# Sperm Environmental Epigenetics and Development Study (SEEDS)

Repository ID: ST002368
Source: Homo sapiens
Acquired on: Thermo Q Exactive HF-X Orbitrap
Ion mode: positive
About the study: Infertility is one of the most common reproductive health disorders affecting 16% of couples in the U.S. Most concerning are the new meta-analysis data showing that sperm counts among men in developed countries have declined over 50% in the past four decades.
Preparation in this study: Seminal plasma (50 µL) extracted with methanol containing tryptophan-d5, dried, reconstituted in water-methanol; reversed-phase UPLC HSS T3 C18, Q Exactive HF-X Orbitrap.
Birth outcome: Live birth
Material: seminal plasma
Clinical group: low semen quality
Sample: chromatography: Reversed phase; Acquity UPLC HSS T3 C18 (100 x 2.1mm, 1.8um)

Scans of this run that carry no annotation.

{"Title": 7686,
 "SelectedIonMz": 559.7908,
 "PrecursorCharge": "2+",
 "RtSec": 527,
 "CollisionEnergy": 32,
 "peak_list": [[559.7929, 100], [110.0715, 58], [201.1222, 26], [86.0963, 22], [502.2791, 21], [84.0445, 13], [156.0771, 12], [129.1025, 12], [444.2857, 11], [187.1078, 10], [516.2863, 9], [490.2917, 9], [502.7759, 9], [84.0807, 8], [88.0393, 7], [669.3592, 6], [629.2917, 6], [202.1270, 6], [147.0771, 6], [514.2805, 6], [542.2707, 6], [130.0495, 6], [551.2921, 5], [120.0809, 5], [87.0553, 5], [101.0706, 5], [663.0671, 4], [141.1021, 4], [102.0557, 4], [601.2931, 4], [491.2863, 4], [472.2690, 4], [115.0853, 4], [141.0659, 4], [541.2936, 4], [575.3297, 4]]}

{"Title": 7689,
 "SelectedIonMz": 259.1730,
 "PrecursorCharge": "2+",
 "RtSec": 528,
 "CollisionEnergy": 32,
 "peak_list": [[114.1026, 100], [250.1679, 100], [212.9479, 76], [218.8690, 75], [213.9593, 66], [84.9598, 54], [237.1604, 52], [139.1121, 52], [228.1560, 48], [95.0856, 47], [276.1963, 46], [203.9396, 43], [164.8994, 41], [231.9701, 37], [250.6695, 36], [168.9252, 35], [185.9271, 33], [335.2474, 32], [230.9566, 29], [244.9270, 29], [183.9150, 29], [72.0808, 25], [202.9140, 22], [127.0508, 20], [186.9378, 19], [72.9205, 17], [63.4518, 17], [169.2070, 16], [181.0522, 16], [58.2878, 14]]}

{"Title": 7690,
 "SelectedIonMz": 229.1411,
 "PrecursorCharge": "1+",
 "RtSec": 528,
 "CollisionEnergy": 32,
 "peak_list": [[229.1414, 100], [116.0701, 1]]}

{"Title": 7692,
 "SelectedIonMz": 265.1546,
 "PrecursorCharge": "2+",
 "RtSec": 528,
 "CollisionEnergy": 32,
 "peak_list": [[256.1495, 100], [265.1548, 71], [233.1467, 44], [110.0716, 28], [242.1521, 28], [256.6510, 26], [156.0769, 12], [199.0977, 12], [233.6486, 12], [152.0762, 11], [176.0942, 10], [167.0908, 9], [224.1414, 9], [247.1429, 9], [242.6539, 8], [71.0855, 8], [214.1211, 7], [151.0683, 5], [99.0800, 5], [185.0985, 4], [190.0924, 4], [374.2353, 4], [129.0737, 4], [208.0993, 4], [174.0927, 3], [213.0992, 3], [81.0700, 3], [258.1496, 3], [224.6442, 3], [191.1180, 2], [82.0525, 2], [122.0700, 2], [109.0644, 2], [392.2434, 2], [247.6461, 2], [134.0654, 2]]}

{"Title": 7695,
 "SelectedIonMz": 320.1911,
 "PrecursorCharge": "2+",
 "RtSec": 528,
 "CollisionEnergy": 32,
 "peak_list": [[297.1886, 100], [320.1913, 91], [274.1859, 75], [297.6902, 39], [274.6878, 26], [110.0716, 16], [265.1804, 16], [103.0542, 6], [256.1748, 6], [251.1839, 6], [131.0488, 5], [265.6820, 5], [336.2539, 4], [222.1575, 4], [438.2989, 3], [288.1901, 3], [105.0696, 3], [107.0495, 3], [256.6727, 3], [275.1927, 3], [251.6810, 3], [311.1837, 3], [120.0807, 2], [288.6832, 2], [83.0604, 2], [274.2551, 2], [298.1971, 2]]}

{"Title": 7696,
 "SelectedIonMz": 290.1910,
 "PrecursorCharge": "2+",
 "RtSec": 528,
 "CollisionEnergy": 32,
 "peak_list": [[228.6647, 100], [219.6595, 77], [211.1464, 60], [87.0554, 60], [220.1544, 46], [465.3333, 46], [419.3272, 41], [214.6668, 39], [233.6574, 34], [99.0079, 29], [205.6618, 28], [242.6620, 28], [237.6687, 26], [229.1664, 24], [420.3153, 24], [227.1598, 21], [201.1618, 20], [211.6477, 20], [336.2529, 17], [232.1514, 16], [251.6675, 15], [70.0288, 13], [192.1577, 12], [234.1563, 12], [545.3243, 11], [206.1615, 11], [84.0807, 11], [466.3333, 10], [249.6686, 10], [401.3174, 10], [88.0393, 10], [210.1681, 9], [501.3292, 9], [98.0237, 9], [243.1639, 9], [215.1691, 9]]}

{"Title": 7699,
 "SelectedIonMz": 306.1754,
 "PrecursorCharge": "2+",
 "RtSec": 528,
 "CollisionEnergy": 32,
 "peak_list": [[283.1730, 100], [306.1733, 78], [260.1707, 38], [283.6745, 34], [110.0717, 22], [260.6737, 16], [120.0807, 10], [131.0487, 8], [103.0547, 7], [218.8710, 7], [401.2559, 6], [291.9373, 6], [146.0591, 6], [308.2183, 6], [219.8666, 5], [251.1650, 5], [400.2594, 5], [220.8808, 5], [52.2599, 5], [203.8736, 4], [129.3376, 4], [275.9444, 4], [115.8969, 4], [67.3690, 4], [164.7679, 4], [60.4255, 3], [51.0182, 3]]}

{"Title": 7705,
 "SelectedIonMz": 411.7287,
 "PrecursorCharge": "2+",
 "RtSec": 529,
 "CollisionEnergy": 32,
 "peak_list": [[393.2113, 100], [263.1840, 60], [375.2004, 42], [365.2159, 28], [347.2049, 26], [99.0802, 25], [262.1807, 22], [301.1985, 21], [329.1910, 20], [203.1021, 19], [219.0840, 17], [147.0801, 17], [592.3567, 16], [218.0791, 15], [74.0597, 13], [233.1008, 13], [394.2148, 12], [84.0442, 12], [71.0856, 11], [148.0786, 11], [245.1652, 10], [180.1009, 10], [136.0764, 10], [181.1042, 10], [149.0788, 9], [246.1602, 9], [140.0713, 9], [485.3165, 9], [84.0810, 9], [593.3553, 8], [102.0556, 8], [236.0940, 8], [102.7981, 8], [281.1962, 8], [593.0626, 7], [204.1018, 6]]}

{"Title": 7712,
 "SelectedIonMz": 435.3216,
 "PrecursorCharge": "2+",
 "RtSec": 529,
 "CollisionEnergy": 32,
 "peak_list": [[426.3169, 100], [112.1121, 84], [84.0808, 51], [426.8171, 46], [417.8051, 34], [129.1381, 23], [72.0805, 21], [417.3066, 21], [98.0962, 14], [418.3018, 10], [81.0698, 10], [299.1977, 9], [519.4237, 8], [315.1984, 8], [70.0652, 8], [110.0708, 7], [723.4837, 7], [99.0803, 7], [408.7958, 7], [427.3169, 7], [535.4296, 7], [279.1780, 6], [394.7690, 6], [317.2141, 6], [380.2684, 6], [741.4777, 6], [292.1028, 5], [205.1205, 5], [69.2753, 5], [187.1122, 5], [172.1807, 4]]}

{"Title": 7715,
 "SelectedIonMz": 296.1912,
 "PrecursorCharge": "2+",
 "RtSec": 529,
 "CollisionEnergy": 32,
 "peak_list": [[273.1887, 100], [250.1858, 83], [296.1917, 75], [299.0620, 34], [273.6904, 32], [250.6871, 22], [110.0716, 13], [241.1815, 12], [283.0306, 8], [281.0519, 7], [232.1767, 6], [281.9123, 6], [390.3027, 5], [232.6744, 4], [241.6821, 4], [195.8768, 4], [213.8862, 3], [269.8763, 3], [246.6425, 3], [264.1834, 3], [225.8886, 3], [55.0548, 3], [336.2573, 3], [299.1316, 3], [201.8662, 2], [287.1889, 2], [219.8741, 2], [227.1836, 2], [130.0507, 2], [265.0220, 2]]}

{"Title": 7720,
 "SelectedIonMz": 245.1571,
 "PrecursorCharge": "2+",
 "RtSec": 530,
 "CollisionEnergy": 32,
 "peak_list": [[183.9129, 100], [217.9545, 59], [114.1030, 45], [81.0701, 39], [213.9604, 35], [113.0344, 34], [218.8686, 33], [222.1560, 31], [199.9437, 29], [201.9237, 26], [220.8850, 25], [120.0811, 23], [70.0657, 21], [236.1526, 21], [231.9700, 20], [196.1206, 18], [262.2171, 17], [203.9369, 17], [203.8827, 17], [202.8752, 15], [231.0495, 14], [187.1163, 14], [79.0545, 12], [212.9486, 12], [288.1946, 11], [84.9385, 10], [347.2452, 10], [84.9601, 10], [102.9475, 10], [222.6507, 10], [162.1295, 9], [145.0875, 9], [132.0804, 9], [165.1021, 9], [213.0414, 9], [104.1070, 9]]}

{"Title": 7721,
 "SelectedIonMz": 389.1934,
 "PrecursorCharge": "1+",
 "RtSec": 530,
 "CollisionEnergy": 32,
 "peak_list": [[389.1933, 100], [84.0807, 2], [371.1642, 2], [170.9321, 1]]}

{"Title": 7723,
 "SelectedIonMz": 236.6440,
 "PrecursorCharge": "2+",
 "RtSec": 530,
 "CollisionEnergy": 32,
 "peak_list": [[223.0638, 100], [207.0703, 20], [222.9745, 11], [73.0472, 11], [107.0528, 10], [227.6388, 9], [204.9646, 7], [192.9643, 7], [225.0792, 6], [91.0571, 6], [177.0528, 5], [207.0322, 5], [59.2655, 5], [89.0419, 5], [59.2729, 5], [170.5865, 4], [206.9798, 4], [218.6321, 4], [223.1134, 4], [110.0709, 4], [255.0882, 4], [205.0584, 3], [174.9530, 3]]}

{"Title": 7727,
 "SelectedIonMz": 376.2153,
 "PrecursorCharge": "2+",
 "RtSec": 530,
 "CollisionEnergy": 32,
 "peak_list": [[70.0649, 100], [745.1821, 43], [172.6246, 37], [110.0706, 37], [261.0962, 36], [159.1134, 33], [216.8391, 32], [102.7481, 32], [84.0815, 29], [90.2937, 29], [122.2015, 28]]}

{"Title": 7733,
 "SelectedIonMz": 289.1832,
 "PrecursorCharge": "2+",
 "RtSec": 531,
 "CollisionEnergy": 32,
 "peak_list": [[227.6570, 100], [87.0553, 88], [463.3135, 80], [218.6518, 79], [231.1447, 70], [242.9290, 62], [250.6610, 57], [228.1618, 50], [186.6198, 47], [239.6361, 47], [99.0078, 45], [83.0853, 41], [302.7809, 40], [280.6662, 40], [84.0808, 39], [259.6634, 39], [280.1587, 31], [243.1733, 31], [123.9263, 28]]}

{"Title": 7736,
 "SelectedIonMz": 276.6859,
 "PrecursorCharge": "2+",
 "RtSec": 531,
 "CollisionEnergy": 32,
 "peak_list": [[465.3326, 100], [60.0447, 97], [420.3118, 41], [466.3345, 24], [276.6871, 13], [336.2538, 12], [421.3152, 10], [258.6736, 8], [419.3252, 8], [447.3203, 8], [505.3279, 7], [253.6840, 6], [235.1687, 6], [84.0812, 5], [208.8844, 5], [84.9600, 5], [218.8682, 5], [235.6727, 4], [244.6782, 4], [267.6824, 4], [448.3219, 4], [51.7008, 4], [236.8804, 4], [190.8731, 3], [222.1675, 3], [263.0602, 3], [201.1632, 3], [70.0290, 3], [220.8834, 2], [420.4394, 2], [337.2611, 2], [231.1751, 2], [236.1710, 2], [51.7056, 2], [259.1747, 2], [187.1645, 2]]}

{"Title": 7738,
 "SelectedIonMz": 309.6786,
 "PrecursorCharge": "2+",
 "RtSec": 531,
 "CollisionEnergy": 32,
 "peak_list": [[85.0286, 100], [299.2008, 78], [249.0989, 68], [291.6681, 64], [110.0714, 62], [267.1087, 49], [221.1025, 42], [250.1152, 39], [156.0768, 39], [292.1657, 32], [317.2116, 32], [84.0446, 23], [176.0815, 20], [300.6735, 20], [86.0320, 19], [147.0807, 19], [248.1159, 17], [148.0849, 15], [266.1226, 15], [220.1197, 14], [583.3098, 14], [166.0961, 14], [300.2060, 12], [165.0930, 11], [152.0580, 9], [426.2817, 9], [281.1929, 9], [185.0982, 8], [251.1279, 7], [472.2817, 7], [292.6653, 7], [129.0678, 7], [318.2170, 7], [105.0705, 7], [268.1604, 7], [161.1333, 6]]}

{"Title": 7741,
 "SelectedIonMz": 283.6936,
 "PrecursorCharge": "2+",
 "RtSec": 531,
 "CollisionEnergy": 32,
 "peak_list": [[465.3341, 100], [74.0601, 80], [84.0449, 33], [420.3098, 29], [466.3372, 26], [56.0498, 24], [226.9781, 19], [283.6938, 13], [170.9146, 12], [188.9254, 12], [269.0645, 12], [274.6903, 12], [84.9602, 12], [301.0629, 12], [241.0277, 12], [223.0130, 9], [244.9910, 9], [198.9464, 9], [72.0814, 9], [240.1725, 8], [419.3299, 8], [251.0035, 8], [254.9816, 8], [156.0779, 8], [216.9174, 7], [336.2546, 7], [269.8919, 7], [421.3163, 7], [251.6866, 6], [275.1765, 6], [237.8665, 6], [69.0703, 5], [58.0657, 5], [121.4819, 5], [60.8440, 5]]}

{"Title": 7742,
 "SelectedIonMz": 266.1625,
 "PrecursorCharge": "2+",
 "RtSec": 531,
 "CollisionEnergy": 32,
 "peak_list": [[266.1648, 100], [84.0810, 69], [237.9099, 29], [229.0153, 17], [403.2235, 17], [288.1958, 13], [219.8976, 12], [81.0329, 12], [110.0712, 12], [84.9600, 11], [256.6508, 11], [156.0764, 10], [211.0071, 8], [240.9663, 8], [357.2157, 7], [251.9281, 7], [85.0643, 6], [188.6097, 6], [257.1592, 6], [169.1058, 6], [243.1582, 5], [238.9873, 5], [462.3823, 5], [132.0811, 5], [60.3727, 5], [74.5548, 5], [130.0862, 4]]}

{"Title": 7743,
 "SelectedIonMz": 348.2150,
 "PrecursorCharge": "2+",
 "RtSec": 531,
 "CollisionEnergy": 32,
 "peak_list": [[74.0603, 100], [465.3322, 95], [594.3734, 69], [84.0447, 62], [348.2142, 45], [203.1032, 40], [420.3152, 30], [466.3299, 29], [56.0498, 25], [595.3788, 23], [185.0922, 17], [231.0977, 16], [140.0709, 14], [576.3621, 14], [308.6821, 13], [230.0942, 12], [84.0811, 12], [168.0650, 10], [336.2552, 10], [102.0551, 10], [339.7114, 9], [419.3269, 8], [58.0653, 7], [339.2122, 7], [186.1061, 6], [333.8522, 6], [171.0202, 6], [577.3478, 6], [330.1914, 5], [167.0811, 5], [60.0817, 5], [118.7041, 5], [182.9185, 4]]}

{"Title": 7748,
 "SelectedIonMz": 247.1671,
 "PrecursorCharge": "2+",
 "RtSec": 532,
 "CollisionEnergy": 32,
 "peak_list": [[229.1581, 100], [238.1641, 83], [232.9279, 33], [184.9109, 30], [219.0904, 26], [207.1608, 22], [187.1108, 20], [238.6671, 19], [229.6565, 18], [84.9599, 16], [214.9589, 16], [183.9134, 16], [219.0247, 16], [218.9526, 15], [72.0809, 14], [55.0547, 13], [95.0845, 13], [214.9165, 13], [158.9286, 13], [204.9353, 12], [186.9252, 12], [175.0659, 11], [233.0421, 10], [81.0694, 10], [290.1425, 10], [237.6562, 10], [173.1128, 9], [379.2199, 9], [159.1140, 9], [85.4573, 9], [165.1126, 8], [52.8311, 8], [190.8783, 8], [50.7922, 8], [80.7215, 8], [100.7320, 8]]}

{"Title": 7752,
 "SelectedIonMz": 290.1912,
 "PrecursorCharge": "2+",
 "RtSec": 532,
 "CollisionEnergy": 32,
 "peak_list": [[218.8688, 100], [228.6661, 82], [219.6599, 78], [239.6344, 65], [83.0859, 58], [87.0559, 50], [240.1466, 49], [84.0811, 46], [419.3297, 44], [99.0079, 43], [220.1585, 42], [211.1472, 42], [233.6580, 41], [465.3273, 37], [214.6685, 36], [203.8847, 35], [208.8830, 31], [220.8820, 31], [58.0160, 27], [281.1766, 27], [55.0545, 26], [230.9078, 26], [96.8985, 25], [123.6908, 25], [98.0236, 24], [120.5617, 23]]}

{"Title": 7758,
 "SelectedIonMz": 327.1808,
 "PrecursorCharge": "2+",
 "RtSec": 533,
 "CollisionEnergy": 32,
 "peak_list": [[136.0759, 100], [156.0770, 77], [110.0716, 45], [299.2010, 37], [472.2837, 33], [319.1401, 32], [318.1738, 31], [317.2115, 30], [301.1284, 18], [119.0493, 18], [147.0432, 13], [318.6754, 13], [426.2760, 13], [91.0545, 11], [302.1186, 10], [98.9842, 9], [281.1891, 7], [473.2819, 6], [185.0959, 6], [444.2844, 6], [327.1802, 6], [300.2033, 6], [137.0789, 5], [203.1434, 4], [166.0614, 4], [95.0603, 4], [309.1686, 4], [304.1826, 4], [320.1443, 3], [201.1282, 3], [313.2007, 3], [427.2667, 3], [107.0495, 3], [136.0516, 3], [302.8239, 3], [309.6653, 3]]}

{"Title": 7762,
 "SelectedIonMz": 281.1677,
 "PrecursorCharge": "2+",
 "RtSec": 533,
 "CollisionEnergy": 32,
 "peak_list": [[299.0617, 100], [271.6738, 50], [272.1643, 38], [299.2019, 26], [110.0718, 25], [156.0778, 23], [283.0316, 21], [257.6781, 19], [263.1629, 17], [227.1124, 15], [253.8811, 15], [210.0885, 14], [264.6188, 13], [317.2164, 13], [266.9922, 12], [111.0805, 11], [238.9517, 11], [472.2823, 10], [265.0193, 10], [252.8891, 8], [452.2984, 7], [272.6665, 7], [300.0698, 7], [151.1127, 7], [137.0444, 7], [95.0860, 7], [385.0121, 6]]}

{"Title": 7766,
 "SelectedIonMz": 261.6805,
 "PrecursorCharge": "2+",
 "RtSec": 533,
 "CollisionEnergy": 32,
 "peak_list": [[465.3305, 100], [86.0964, 50], [135.0130, 45], [420.3062, 42], [84.9598, 30], [201.0453, 30], [84.0805, 29], [243.1398, 28], [278.0435, 22], [252.7146, 20], [214.9601, 20], [362.5568, 19], [153.0236, 18], [93.0704, 17], [248.9027, 17], [299.2420, 17], [71.9521, 16], [68.3645, 16], [204.9431, 15], [224.9169, 15]]}

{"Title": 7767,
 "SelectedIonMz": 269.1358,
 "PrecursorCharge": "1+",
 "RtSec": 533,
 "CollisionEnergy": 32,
 "peak_list": [[269.1368, 100], [256.9631, 7], [240.9769, 6], [84.9595, 5], [223.0157, 5], [222.8998, 4], [238.8015, 3]]}

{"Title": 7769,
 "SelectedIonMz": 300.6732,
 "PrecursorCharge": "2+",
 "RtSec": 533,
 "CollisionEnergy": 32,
 "peak_list": [[269.1369, 100], [211.1323, 27], [141.0908, 26], [249.0953, 14], [272.8537, 12], [282.0527, 12], [291.6732, 11], [110.0719, 10], [156.0768, 10], [254.8410, 10], [250.6288, 10], [83.9934, 8], [267.1064, 7], [67.1096, 7]]}

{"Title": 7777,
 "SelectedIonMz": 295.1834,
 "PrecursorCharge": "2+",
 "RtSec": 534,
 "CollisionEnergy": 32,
 "peak_list": [[272.1806, 100], [295.1857, 67], [249.1783, 66], [272.6823, 32], [249.6788, 19], [110.0718, 13], [240.1727, 10], [250.8932, 6], [263.1767, 6], [236.8790, 5], [388.2864, 5], [268.9022, 5], [190.8718, 4], [109.0632, 3], [248.9039, 3], [208.8825, 3], [281.9122, 3], [240.6721, 3], [249.2378, 3], [254.8890, 3], [263.6790, 2], [218.8672, 2], [93.0451, 2]]}

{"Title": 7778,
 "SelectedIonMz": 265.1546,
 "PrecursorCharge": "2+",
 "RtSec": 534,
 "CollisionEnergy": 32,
 "peak_list": [[299.2006, 100], [156.0770, 96], [110.0715, 81], [213.0981, 75], [195.0879, 46], [265.1527, 37], [167.0927, 29], [256.1497, 18], [178.0608, 18], [300.2037, 17], [122.0716, 17], [317.2115, 14], [150.0666, 11], [472.2806, 11], [281.1906, 10], [203.1441, 9], [185.0964, 7], [105.0704, 7], [161.1330, 7], [242.1533, 7], [129.0701, 6], [236.6443, 6], [220.9975, 6], [233.1482, 6], [147.0802, 6], [214.1034, 5], [71.0857, 5], [426.2766, 5], [202.9848, 5], [133.0650, 5], [157.0784, 5], [256.6530, 5], [215.1430, 4], [199.0983, 4], [91.0541, 4], [83.0607, 4]]}

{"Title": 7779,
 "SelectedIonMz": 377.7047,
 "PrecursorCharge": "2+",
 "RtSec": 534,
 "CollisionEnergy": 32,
 "peak_list": [[74.0601, 100], [359.6916, 76], [156.0768, 58], [110.0710, 45], [136.0756, 43], [84.0443, 37], [472.2840, 34], [56.0496, 31], [368.7022, 26], [317.2124, 25], [635.3457, 24], [237.1241, 22], [299.2007, 22], [152.1079, 16], [444.2834, 16], [490.2890, 16], [287.1695, 14], [360.1813, 14], [426.2760, 14], [369.1983, 13], [354.7026, 12], [138.0920, 11], [360.2614, 11], [350.2395, 9], [653.3511, 9], [94.5709, 8], [94.5594, 8], [250.1814, 8], [359.2506, 8], [219.1104, 8], [81.0695, 7], [84.0811, 7], [116.8299, 7], [100.0580, 6], [151.1010, 6]]}

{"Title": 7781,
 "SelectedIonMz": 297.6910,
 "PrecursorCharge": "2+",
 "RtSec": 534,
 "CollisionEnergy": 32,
 "peak_list": [[300.0631, 100], [130.0501, 85], [283.0304, 82], [281.0521, 67], [419.3278, 60], [84.0444, 55], [265.0204, 33], [282.0503, 22], [336.2530, 21], [148.0604, 17], [266.9992, 17], [284.0312, 16], [279.1707, 15], [73.0468, 15], [420.3269, 14], [102.0546, 13], [274.6879, 12], [402.3027, 10], [242.6823, 10], [280.1722, 9], [85.0281, 9], [253.8661, 9], [234.1668, 9], [429.3067, 9], [288.6829, 9], [201.1624, 9], [283.9161, 9], [285.0464, 8], [268.9614, 8], [288.1974, 8], [256.6746, 8], [213.1284, 8], [289.1814, 7], [187.1615, 7], [84.0801, 7], [252.9248, 7]]}

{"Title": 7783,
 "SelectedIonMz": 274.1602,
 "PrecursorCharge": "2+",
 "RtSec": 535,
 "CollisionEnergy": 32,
 "peak_list": [[299.2009, 100], [156.0769, 85], [213.0981, 70], [110.0716, 64], [195.0878, 44], [167.0930, 25], [265.1534, 19], [300.2029, 19], [317.2109, 17], [178.0616, 17], [122.0715, 15], [281.1896, 10], [150.0659, 9], [161.1322, 8], [105.0697, 7], [203.1436, 7], [236.6432, 7], [472.2841, 7], [265.6592, 6], [214.1014, 6], [147.0802, 5], [213.6416, 5], [155.0858, 5], [204.6370, 5], [157.0786, 5], [183.9116, 4], [185.0976, 4], [227.6387, 4], [259.9021, 4], [263.1796, 4], [211.1114, 4], [256.1501, 4], [191.1428, 3], [169.0997, 3], [224.6305, 3], [91.0534, 3]]}

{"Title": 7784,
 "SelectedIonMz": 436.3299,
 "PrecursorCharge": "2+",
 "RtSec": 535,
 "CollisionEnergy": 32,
 "peak_list": [[112.1122, 100], [427.3216, 91], [427.8239, 55], [84.0810, 52], [426.8201, 38], [418.8163, 31], [129.1389, 28], [418.3162, 26], [98.0967, 16], [355.1882, 14], [72.0809, 13], [299.1999, 12], [260.2180, 11], [419.3194, 11], [301.2172, 10], [317.2116, 10], [75.0918, 9], [99.0806, 9], [81.0700, 8], [131.0849, 7], [113.1153, 7], [69.0699, 7], [107.0859, 7], [409.8047, 7], [205.1226, 7], [95.0866, 7], [519.4236, 7], [409.2964, 7], [417.8147, 7], [535.4228, 6], [70.0653, 5], [117.0712, 5], [130.0870, 5], [219.1381, 5], [743.5253, 5], [115.1241, 5]]}

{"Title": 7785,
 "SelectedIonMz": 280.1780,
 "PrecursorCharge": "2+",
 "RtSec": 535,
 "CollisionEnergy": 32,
 "peak_list": [[280.1787, 100], [271.1703, 33], [299.0622, 19], [257.1772, 16], [148.0629, 11], [248.1692, 11], [262.1554, 10], [271.6734, 9], [248.9056, 9], [235.8919, 8], [96.0682, 7], [265.9409, 7], [302.7972, 7], [264.6237, 6], [150.0029, 6], [121.1847, 5], [137.0443, 5], [437.2629, 5], [95.5636, 5], [95.5500, 5]]}

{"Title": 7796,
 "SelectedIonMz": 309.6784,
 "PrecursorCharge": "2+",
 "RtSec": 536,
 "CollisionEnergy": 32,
 "peak_list": [[85.0287, 100], [299.1967, 31], [249.0982, 28], [110.0721, 25], [267.1109, 23], [251.1300, 21], [208.8848, 21], [293.1344, 18], [156.0780, 18], [262.8935, 17], [121.1023, 14], [149.0974, 13], [218.8708, 12], [81.0698, 12], [190.8751, 11], [157.0516, 10], [221.1007, 9], [147.0797, 9], [105.0702, 9], [206.8709, 8], [264.6219, 8], [136.0770, 7], [196.0986, 7], [84.0446, 7], [72.9377, 7], [84.0817, 7], [60.0813, 7], [131.0851, 7], [465.9793, 6], [62.8904, 6], [236.8756, 6], [224.8815, 6], [237.8730, 6], [67.9458, 6]]}

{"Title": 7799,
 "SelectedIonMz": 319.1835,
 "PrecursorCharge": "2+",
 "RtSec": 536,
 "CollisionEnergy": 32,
 "peak_list": [[296.1809, 100], [319.1820, 78], [273.1782, 49], [296.6825, 33], [110.0716, 16], [273.6796, 16], [287.1750, 11], [264.1728, 8], [103.0545, 8], [131.0499, 7], [334.2390, 5], [107.0491, 5], [91.0546, 5], [220.8836, 4], [301.2067, 4], [436.2797, 4], [287.6762, 3], [218.8657, 3], [202.8717, 3], [109.0635, 3], [222.1535, 3], [274.1829, 2], [310.1739, 2], [105.0698, 2], [264.6720, 2], [304.9392, 2], [297.1865, 2], [213.1493, 2], [81.0696, 2], [316.2281, 2], [83.0601, 2], [245.1452, 2]]}

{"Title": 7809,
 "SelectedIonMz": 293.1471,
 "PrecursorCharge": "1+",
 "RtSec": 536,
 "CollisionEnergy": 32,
 "peak_list": [[293.1447, 100], [169.0581, 8], [276.1199, 7], [152.0319, 6], [151.0480, 5], [220.8821, 4], [275.1253, 4], [202.8708, 3], [262.9921, 2], [123.0535, 2], [66.0906, 2]]}

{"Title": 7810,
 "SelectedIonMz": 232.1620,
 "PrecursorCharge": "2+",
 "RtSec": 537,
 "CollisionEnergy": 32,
 "peak_list": [[223.1568, 100], [223.6584, 28], [166.1044, 19], [84.0808, 17], [428.2805, 11], [214.1530, 9], [232.1611, 7], [71.0857, 5], [181.1282, 4], [99.0807, 3], [157.0998, 3], [166.6058, 3], [135.1039, 3], [214.6524, 3], [429.2834, 3], [317.2116, 3], [130.0869, 2], [67.0543, 2], [144.1118, 2]]}

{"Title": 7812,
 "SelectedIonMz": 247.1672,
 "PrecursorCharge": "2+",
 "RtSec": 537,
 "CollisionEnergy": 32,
 "peak_list": [[238.1642, 100], [229.1583, 69], [247.1703, 65], [237.6630, 65], [184.9125, 23], [218.9533, 22], [233.0390, 22], [229.6609, 21], [72.0809, 21], [114.1019, 19], [219.0274, 19], [224.1661, 19], [187.1481, 19], [214.9577, 19], [224.1116, 18], [81.0700, 17], [238.6659, 16], [218.8640, 16], [183.1146, 15], [215.6639, 15], [55.0545, 15], [86.7283, 13]]}

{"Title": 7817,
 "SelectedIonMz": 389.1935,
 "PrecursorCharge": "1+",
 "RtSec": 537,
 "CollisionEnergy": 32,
 "peak_list": [[389.1937, 100], [371.1853, 3]]}
